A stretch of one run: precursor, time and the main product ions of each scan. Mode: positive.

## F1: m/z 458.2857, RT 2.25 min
114.0876 25
174.1214 32
176.1287 51
214.0320 31
220.1562 95
264.1801 100
265.1898 37
268.1488 27
308.2075 30
316.1649 27
352.2375 35
377.1888 25
392.1145 24
393.6901 42
402.7487 27
424.2407 31
431.1432 24
456.7374 44

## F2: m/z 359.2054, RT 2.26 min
102.0565 6
103.0233 6
132.1006 21
133.0822 10
139.1099 9
147.1033 7
183.1122 10
219.1256 7
259.1521 7
295.1689 7
301.0981 7
323.1690 12
325.1889 6
341.1801 100
342.1846 14
343.1775 7
344.1604 6
359.2066 13

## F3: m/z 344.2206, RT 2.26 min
133.0848 9
177.1109 9
327.2013 100
328.2050 16

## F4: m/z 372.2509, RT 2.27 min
89.0616 5
116.0671 4
133.0827 6
177.1093 6
221.1364 7
327.2029 100
328.2025 20
354.2135 13

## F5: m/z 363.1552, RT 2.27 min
129.0636 42
132.9304 30
181.1208 83
189.0896 75
191.1006 89
212.0425 56
233.1668 88
237.1149 100
273.1150 77
284.0369 55
357.3234 35
361.2188 91

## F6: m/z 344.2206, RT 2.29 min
89.0601 5
133.0863 18
177.1126 7
221.1429 4
327.2022 100
328.2053 13

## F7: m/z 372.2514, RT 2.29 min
133.0869 16
177.1114 5
221.1359 5
326.2195 4
327.2016 100
328.2045 23
354.2107 11
355.1673 4

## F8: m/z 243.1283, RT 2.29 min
84.0424 10
111.0817 12
132.0997 19
155.9883 10
197.1288 100
225.1210 11
243.1314 76

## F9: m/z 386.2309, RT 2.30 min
173.1280 25
174.1119 34
219.1320 44
234.1310 36
270.1860 26
306.1833 16
327.2106 24
340.1991 20
341.1858 57
342.1846 30
351.2235 23
368.1479 18
368.2021 39
368.2341 33
369.1577 24
369.2335 17
384.2399 31
386.2366 100

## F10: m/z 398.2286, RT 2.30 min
133.0907 31
160.0939 26
160.1183 21
204.1243 100
205.1238 41
220.1481 23
221.1601 21
248.1519 34
287.1425 24
313.2375 25
326.2209 37
327.2220 30
336.2010 42
354.2134 27
355.2091 20
370.2444 65
381.1058 26
384.2249 28

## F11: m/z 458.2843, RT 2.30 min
107.0854 75
141.0925 86
147.1162 100
167.1056 99
195.0994 82
197.1320 72
204.1207 72
218.1089 97
231.1330 81
241.1641 72
255.1327 99
279.2112 68
281.1040 70
288.1798 100
307.1740 73
311.2021 69
357.2034 87
437.2162 75

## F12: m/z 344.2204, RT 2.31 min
89.0609 6
133.0863 18
177.1122 10
327.2014 100
328.2040 23

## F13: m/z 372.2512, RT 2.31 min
89.0602 5
133.0849 20
177.1127 12
239.1508 6
283.1829 7
326.1686 4
327.2018 100
328.2043 20

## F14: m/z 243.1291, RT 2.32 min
86.0966 12
132.1048 42
153.0964 13
155.0694 9
181.0873 9
197.1270 100
198.1293 12
210.1528 8

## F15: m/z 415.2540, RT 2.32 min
116.0695 13
176.1249 8
180.0762 8
204.1200 8
219.1575 13
248.1448 8
253.0813 11
264.1828 10
292.1765 8
368.0230 12
370.2491 12
371.2397 12
380.2332 10
381.2255 8
385.2042 10
398.2388 100
399.2409 14
413.2604 8

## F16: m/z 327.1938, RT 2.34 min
85.0383 5
89.0592 49
89.0838 4
133.0858 100
133.1148 5
134.0892 4
177.1111 59
183.1174 5
221.1340 18
239.1513 13
283.1734 16
311.1696 5

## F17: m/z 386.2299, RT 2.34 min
110.0902 31
163.0949 15
173.0870 19
174.0834 15
174.1102 23
176.1167 19
257.1303 21
306.1923 24
323.1643 15
327.2098 35
340.1970 15
341.1820 100
342.1817 50
350.2178 50
368.2250 20
370.1654 16
371.2397 14
373.6953 17

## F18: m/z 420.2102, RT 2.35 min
133.0524 11
133.0844 31
134.0408 23
189.1160 25
197.1331 45
210.0589 37
239.1450 54
245.0773 80
269.9060 10
328.2349 29
347.1725 24
355.2159 18
384.1065 11
395.6653 8
400.8635 16
401.2350 100
402.2555 30
418.2567 48

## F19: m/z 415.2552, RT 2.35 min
103.0364 9
142.1222 9
160.0977 31
174.1108 19
218.1368 16
248.1500 23
291.1485 9
292.1762 23
293.1782 11
306.1884 16
336.1933 11
368.2196 17
369.2086 12
370.2477 14
380.2298 11
398.1932 13
398.2375 100
399.2529 20

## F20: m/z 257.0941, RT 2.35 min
89.9563 32
184.0711 100
185.1633 49
186.0751 62
231.0691 76
238.1044 33

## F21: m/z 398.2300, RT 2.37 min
114.0912 12
116.0732 18
133.0879 16
144.0686 21
160.0934 55
181.0834 12
204.1229 42
248.1496 69
283.1957 11
292.1725 45
293.1871 14
309.1451 9
327.2191 14
337.1967 16
354.2097 100
355.2108 21
380.2281 18
398.2354 76

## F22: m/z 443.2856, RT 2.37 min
110.0691 11
133.0878 13
160.0935 12
204.1214 34
205.1324 12
234.1299 25
236.1787 11
248.1473 29
254.1297 11
292.1743 20
298.0237 10
336.2032 10
370.2078 10
370.2465 12
398.2023 15
398.2401 100
401.2252 10
428.2473 20

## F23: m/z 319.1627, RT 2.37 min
155.0763 73
211.1541 83
263.1461 70
264.1514 32
273.1816 84
277.0651 66
285.0834 60
285.1192 65
301.2040 100
303.1404 59
303.2939 52
317.1235 53

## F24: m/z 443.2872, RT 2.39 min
160.0962 12
176.1259 6
204.1219 24
220.1523 9
248.1481 16
292.1760 17
336.2132 4
340.2090 4
358.1671 5
380.2298 6
398.2379 100
399.2407 13
428.2554 5
437.7332 5
443.2859 5

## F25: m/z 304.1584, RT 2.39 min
102.0534 36
132.0994 25
144.0804 24
157.0475 31
158.1145 20
159.0902 54
170.0603 24
170.1174 21
177.1661 49
241.1025 23
249.1692 21
251.1673 46
259.2439 22
265.1194 41
267.0921 23
287.1371 52
299.8958 23
304.1616 100

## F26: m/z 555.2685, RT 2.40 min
132.0882 17
175.0958 16
198.1342 17
198.8916 17
243.1344 24
261.1580 15
287.1833 15
325.2034 15
338.2209 15
458.2995 100
465.7456 16
466.7256 15
535.1345 16
535.1804 15
539.9160 15
542.2606 17
552.7831 15
553.1925 21

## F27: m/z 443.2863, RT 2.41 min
116.0735 9
144.0682 8
160.0954 6
204.1201 21
214.9898 7
220.1537 7
248.1481 12
278.1654 7
293.1926 9
311.1325 9
380.2334 15
398.1715 6
398.2397 100
399.2455 14
401.2361 15
427.2343 9
428.2388 10
441.2481 13

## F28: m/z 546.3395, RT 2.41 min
91.0522 43
125.0671 41
129.0680 44
148.0246 43
167.0861 80
187.1080 100
201.1191 47
221.1179 44
235.1307 44
247.1443 40
256.1103 37
285.2149 37
371.1198 44
395.2369 37
457.2253 57
505.2965 51
543.6351 38
544.0126 65

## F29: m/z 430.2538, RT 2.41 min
130.0861 20
171.0799 27
174.1118 41
211.1516 24
228.1195 19
253.1114 17
349.1761 18
350.2207 25
351.2091 24
357.1380 18
385.2045 75
394.2405 20
412.2219 100
412.2527 57
413.2211 19
413.2657 18
415.2299 17
428.2493 16

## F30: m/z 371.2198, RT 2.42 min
89.0600 36
103.0360 12
114.0601 15
131.0838 12
133.0832 100
133.1003 43
165.1184 12
177.1106 84
216.0657 12
221.1395 23
249.1458 12
256.1622 13
265.1589 13
273.1228 12
283.1779 12
327.2041 23
328.2088 24
369.1517 18

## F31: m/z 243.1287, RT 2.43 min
86.0992 15
132.1013 18
197.1282 34
225.1307 14
229.1593 7
243.1324 100

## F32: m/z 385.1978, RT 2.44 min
103.0406 5
129.1036 4
133.0845 21
175.1053 7
177.1121 8
182.0869 4
235.1172 6
340.2539 5
368.2238 7
371.2287 100
371.2891 4

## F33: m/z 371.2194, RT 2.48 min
89.0585 35
133.0865 100
134.0913 8
175.0958 6
177.1125 48
195.1204 4
221.1387 20
263.1500 9
265.1649 10
283.1744 13
327.2086 13
353.2239 5
355.2021 4

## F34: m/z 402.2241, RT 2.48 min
103.0374 15
131.0735 5
134.0474 8
175.0974 9
199.0997 5
219.1198 5
235.1235 9
279.1274 5
304.6732 6
320.1484 6
324.6764 7
331.2181 5
341.1980 6
367.9680 5
385.2083 100
386.2106 13
390.9844 7
399.8370 5

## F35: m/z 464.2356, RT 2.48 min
145.0592 18
162.0206 16
177.1131 19
211.1604 19
225.1009 16
239.0726 17
246.1571 16
250.1474 16
283.1767 16
301.0846 22
324.1793 19
330.0842 19
392.0998 28
394.1832 17
439.2429 20
445.2617 100
446.2619 66
449.2013 17

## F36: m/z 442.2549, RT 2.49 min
116.0674 13
140.0738 13
145.0911 12
160.0969 62
204.1214 52
248.1527 55
249.1491 13
254.0984 12
292.1763 58
335.1401 15
337.2013 16
370.2285 11
380.2273 17
398.2369 100
398.2994 12
399.2420 19
414.2794 11
424.2552 27

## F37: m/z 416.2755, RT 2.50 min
133.0846 12
177.1110 16
370.2479 5
371.2280 88
372.2319 20
373.2364 6
398.2382 100
399.1866 8
399.2404 17

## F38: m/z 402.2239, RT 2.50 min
89.0603 4
103.0392 24
133.0873 9
147.0687 8
175.0981 6
177.1119 9
235.1134 4
339.1986 5
367.2014 5
385.2063 100
386.2086 13

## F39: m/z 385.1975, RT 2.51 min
103.0399 50
117.0597 20
133.0820 38
147.0653 46
175.0958 19
182.9904 23
191.0892 29
209.1042 21
239.1649 19
252.1581 29
255.0099 19
309.1939 19
333.1019 24
334.1886 21
339.1951 22
341.2225 33
371.2282 100
385.1999 78

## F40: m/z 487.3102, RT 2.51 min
116.0709 4
160.0963 11
176.1307 5
204.1237 27
248.1505 18
249.1527 4
292.1772 18
308.2041 4
380.2323 6
414.2712 12
424.2608 12
442.2657 100
443.2664 23
472.2668 8

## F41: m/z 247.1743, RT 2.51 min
188.1072 100
189.1127 10

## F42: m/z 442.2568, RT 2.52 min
141.0534 10
144.0481 10
177.1077 10
204.1229 24
205.1164 11
220.1519 36
221.1596 16
231.1553 13
234.0462 9
248.1479 100
264.1788 21
292.1785 80
293.1811 14
336.1954 13
398.2439 18
414.2708 22
415.2657 10
424.2515 27

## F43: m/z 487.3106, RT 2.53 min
204.1228 18
220.1550 7
227.1076 5
241.1340 5
248.1523 20
249.1490 14
292.1741 29
336.2000 25
345.1792 5
414.2725 5
424.2607 15
442.2647 100
442.3419 5
443.2661 37
472.2781 24
473.2746 6
480.7227 6
483.9174 5

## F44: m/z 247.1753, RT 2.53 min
188.1071 100
189.0968 9
189.1170 8

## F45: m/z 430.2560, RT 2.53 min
163.0947 24
177.1112 24
228.1214 46
272.1509 23
275.0962 29
277.0930 23
296.0385 21
385.2134 46
394.2334 22
399.2436 22
412.2186 31
412.2518 100
413.2032 25
413.2567 23
418.0370 31
422.7159 21
428.2517 25
428.2783 22

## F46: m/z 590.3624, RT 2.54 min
93.0707 54
114.0934 69
145.0640 66
171.0417 58
186.1166 66
204.1030 51
212.1362 100
220.1481 49
274.1263 49
308.2081 62
352.2352 62
387.2085 63
417.1148 51
510.2317 51
531.1761 49
556.3015 82
588.2592 51
588.2977 71

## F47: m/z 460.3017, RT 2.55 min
130.0511 7
133.0856 6
173.1252 6
177.1164 26
204.1289 7
223.1484 6
248.1522 6
314.2075 8
349.0774 6
371.2388 9
412.2646 11
414.2055 7
414.2578 6
415.2531 100
442.2635 42
442.4776 7
454.5416 8
458.1944 8

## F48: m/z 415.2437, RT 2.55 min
87.0471 11
89.0594 45
103.0414 20
133.0864 80
158.0951 11
177.1116 100
205.1234 11
207.1207 10
210.1093 32
211.1377 12
220.9962 13
221.1343 36
235.1188 10
353.1799 16
371.2377 48
381.2240 21
399.1081 11
399.2273 18

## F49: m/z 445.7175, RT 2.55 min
103.0376 70
133.0821 29
152.0628 25
187.1080 39
197.0418 25
201.1194 42
215.0973 82
221.0068 30
221.0708 100
228.1198 25
265.1732 29
271.2061 26
327.1980 44
335.6921 28
351.1683 31
388.1915 25
393.2071 56
399.2246 43

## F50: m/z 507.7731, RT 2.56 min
147.0731 72
196.0625 48
220.0614 55
262.1755 51
268.1118 56
285.1981 49
303.1710 64
382.2184 49
420.7309 50
435.2527 59
437.2411 79
437.3140 45
438.2406 95
481.1803 58
489.2375 53
489.2904 100
490.3112 81
498.7798 47

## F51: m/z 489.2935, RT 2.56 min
110.0656 31
133.0987 30
174.1268 28
250.1112 25
278.1524 28
279.1605 25
316.9276 30
337.1923 31
393.1673 24
403.2248 26
414.1534 36
442.2559 26
455.2566 29
470.2745 49
471.2583 29
472.2780 100
474.2924 26
486.2884 32

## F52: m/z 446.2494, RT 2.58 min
103.0376 17
133.0863 23
159.1167 5
195.0803 5
202.0818 5
215.1400 5
259.0720 5
263.1264 5
287.0628 6
300.1702 6
382.1855 9
393.7088 7
411.2356 5
415.7131 7
419.7505 6
429.2375 100
430.2362 18
444.2405 6

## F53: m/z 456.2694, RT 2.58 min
174.1119 42
218.1385 44
219.1407 29
262.1660 94
263.1679 28
306.1909 100
350.2164 59
352.2258 9
370.2085 11
394.2411 22
395.2541 9
414.2145 10
415.2482 10
422.2563 11
438.2656 29
442.2603 46
453.5246 10
454.2235 13

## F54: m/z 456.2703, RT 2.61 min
86.1017 10
130.0661 13
218.1385 22
240.1307 10
262.1639 100
263.1718 11
286.1542 12
306.1867 53
350.2188 18
370.1965 11
374.2385 15
394.2397 10
442.2649 33
453.2133 13
453.7773 27
454.0352 12
454.2059 21
456.2761 59

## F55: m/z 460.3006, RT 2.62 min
89.0577 7
130.1049 5
131.0744 5
133.0852 15
177.1128 6
178.1163 6
259.1159 5
265.1623 7
349.1558 5
371.2167 6
385.1819 5
414.2634 7
415.2509 82
416.2592 19
442.2611 100
443.2044 8
443.2666 16
458.1898 5

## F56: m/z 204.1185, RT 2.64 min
76.0749 4
86.0980 9
158.1169 100
159.1204 11
186.1113 17
204.1223 51

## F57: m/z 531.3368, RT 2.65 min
160.0926 11
161.0769 11
166.0983 10
168.0585 13
195.1171 15
204.1228 25
264.1810 10
292.1800 27
336.2012 24
366.2081 12
380.2233 11
381.2381 10
486.2895 100
498.3005 11
516.3015 42
517.2994 18
523.9380 12
529.2525 21

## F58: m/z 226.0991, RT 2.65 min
142.9632 100
165.0602 88

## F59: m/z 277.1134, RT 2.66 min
81.9769 10
91.0522 8
106.0875 9
120.0811 100
128.0571 10
166.0886 15
177.0994 12
234.1395 10

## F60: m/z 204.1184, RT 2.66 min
86.0963 8
132.1007 8
158.1170 100
159.1185 5
186.1136 23

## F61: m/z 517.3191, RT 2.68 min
174.1132 56
218.1363 32
262.1650 40
263.1676 10
264.1818 7
271.1082 6
306.1909 24
350.2185 32
351.2164 10
376.6976 6
394.2396 25
395.2509 10
438.2675 23
482.2960 15
499.2700 11
500.2473 9
500.3079 100
501.3124 29

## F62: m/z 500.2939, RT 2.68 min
174.1137 45
218.1374 50
221.1511 10
262.1675 89
264.1909 13
306.1908 100
308.2036 16
350.2177 50
351.2201 22
394.2435 26
395.2420 10
439.2735 11
459.2775 13
482.3020 13
483.2614 13
486.2895 24
497.2452 20
498.2412 12

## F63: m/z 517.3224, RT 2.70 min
155.1170 7
174.1125 17
218.1376 18
262.1665 69
263.1671 13
301.1292 9
306.1930 55
307.1929 8
350.2203 45
351.2199 14
394.2443 15
458.2986 12
459.2768 7
473.2544 22
485.5733 7
500.3066 100
501.3120 7
501.3344 8

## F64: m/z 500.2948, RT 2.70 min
177.1131 15
218.1374 12
244.1467 7
262.1653 62
264.1735 11
306.1912 100
307.1918 13
349.9789 8
350.2180 55
394.2570 13
395.2440 8
444.2139 8
458.2975 8
459.2860 26
486.2865 34
497.2308 38
498.2416 20
500.3012 62

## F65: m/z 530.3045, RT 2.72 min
160.0949 10
204.1254 38
220.1540 16
248.1497 61
249.1537 9
265.1866 11
292.1741 90
293.1779 15
308.1990 10
336.2015 100
337.2083 18
380.2278 34
388.6748 8
424.2517 10
486.2970 21
487.2987 10
502.3337 19
514.2740 17

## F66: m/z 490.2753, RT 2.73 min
89.0601 5
103.0393 25
133.0866 11
147.0686 5
177.1109 13
191.0884 10
235.1178 4
473.2592 100
474.2615 26
475.2600 6

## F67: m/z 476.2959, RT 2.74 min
86.0977 6
89.0561 9
103.0400 6
133.0878 14
134.0770 6
136.0737 6
169.1182 6
177.1141 12
205.0999 6
221.1366 8
279.1362 7
332.1985 5
459.2800 100
460.2881 30
469.6932 7
470.3065 6
473.2617 16
474.2575 19

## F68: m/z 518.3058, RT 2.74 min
91.0757 23
133.0845 21
148.0596 22
149.0730 25
177.1111 22
191.0121 24
199.1821 22
227.1187 26
253.1642 23
316.1337 22
377.1035 25
399.2164 32
434.1428 29
459.9472 29
468.6691 44
473.2566 100
499.3102 26
500.3123 44

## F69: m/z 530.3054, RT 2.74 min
187.1167 28
204.1200 75
216.1405 30
239.1700 25
250.9715 34
257.1322 25
258.8722 25
292.1743 100
334.1502 30
336.2100 85
337.2097 35
380.2404 46
397.1971 33
425.2370 32
426.2700 28
468.2956 29
473.2049 33
528.5393 44

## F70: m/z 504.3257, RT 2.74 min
88.0414 10
103.0403 14
182.0544 10
207.0506 15
214.1548 11
244.1270 12
250.1381 9
307.1581 10
328.1127 9
329.0509 10
364.1572 10
383.2267 10
424.7325 10
459.2767 18
486.2909 14
486.3255 11
487.2314 18
504.3324 100

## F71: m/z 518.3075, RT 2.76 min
120.0658 4
133.0842 32
175.0926 4
177.1126 14
201.1213 5
222.0991 4
225.1187 5
228.1167 4
235.1068 6
320.6862 5
332.9197 5
443.8766 5
499.2612 5
500.3007 6
500.3294 7
503.3064 100
504.3156 13
515.7683 5

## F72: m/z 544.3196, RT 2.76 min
174.1146 28
218.1367 64
219.1421 28
243.9700 26
262.1632 73
276.1382 21
306.1924 100
350.2264 71
351.2251 41
394.2411 78
438.2706 34
482.2962 58
518.6716 30
530.3195 36
539.4466 30
540.9965 27
541.2618 33
542.2704 37

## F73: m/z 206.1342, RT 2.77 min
104.0795 5
118.0652 11
126.0922 7
170.1172 7
188.0674 10
188.1385 6
189.0922 7
206.1368 100

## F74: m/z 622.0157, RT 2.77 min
103.0525 24
200.1171 26
204.1199 25
248.1464 68
292.1790 31
295.2122 24
300.1693 29
314.1000 27
380.2332 36
456.0054 23
468.2751 24
477.9944 32
524.2993 59
546.3386 28
572.2725 29
574.3384 100
575.3489 94
612.8002 24

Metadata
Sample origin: Homo sapiens
Mass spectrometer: maXis
Preparation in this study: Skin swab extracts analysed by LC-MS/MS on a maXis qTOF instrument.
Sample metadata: material: skin swab extract
Study: skin swabs
MassIVE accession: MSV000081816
